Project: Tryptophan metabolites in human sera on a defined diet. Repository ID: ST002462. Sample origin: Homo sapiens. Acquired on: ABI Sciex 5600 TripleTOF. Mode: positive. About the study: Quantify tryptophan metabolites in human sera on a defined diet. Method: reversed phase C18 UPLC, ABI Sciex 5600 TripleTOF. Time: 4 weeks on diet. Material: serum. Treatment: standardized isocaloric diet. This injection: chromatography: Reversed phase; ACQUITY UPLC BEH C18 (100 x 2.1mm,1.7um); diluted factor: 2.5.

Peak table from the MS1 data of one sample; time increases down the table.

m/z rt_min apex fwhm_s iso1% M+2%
365.178 11.58 1.6e2 18 - -
268.133 11.58 1.6e2 23 - -
119.096 11.58 1.6e2 18 - -
473.331 11.58 1.5e2 14 - -
269.275 11.58 9.1e1 14 - -
447.306 11.62 2.9e2 14 - -
455.365 11.62 1.7e2 23 - -
298.203 11.62 1.3e2 23 - -
424.198 11.62 1.2e2 28 - -
301.240 11.62 7.4e1 18 - -
155.121 11.65 5.2e2 12 - -
171.118 11.65 4.0e2 14 - -
109.110 11.65 3.6e2 11 - -
323.218 11.65 3.5e2 12 - -
209.138 11.65 3.2e2 14 - -
219.160 11.65 1.4e2 9 - -
151.162 11.65 1.4e2 9 - -
169.140 11.65 9.5e1 18 - -
441.296 11.69 7.6e2 18 - -
401.301 11.69 4.4e2 16 - -
351.219 11.69 3.4e2 9 - -
153.141 11.69 2.4e2 14 - -
332.256 11.69 2.1e2 62 - -
95.093 11.69 1.8e2 18 - -
135.128 11.69 1.5e2 14 - -
324.250 11.69 1.4e2 32 - -
147.130 11.69 9.3e1 28 - -
345.279 11.69 7.2e1 16 - -
475.343 11.73 4.4e2 9 - -
477.358 11.73 2.8e2 23 - -
478.358 11.73 1.8e2 16 - -
348.257 11.73 1.6e2 28 - -
296.190 11.73 1.5e2 14 - -
425.264 11.73 9.1e1 28 - -
391.300 11.77 4.5e2 11 - -
333.264 11.77 4.1e2 14 - -
383.340 11.77 3.4e2 18 - -
413.315 11.77 3.1e2 57 - -
335.220 11.77 2.5e2 46 - -
325.285 11.77 1.1e2 18 - -
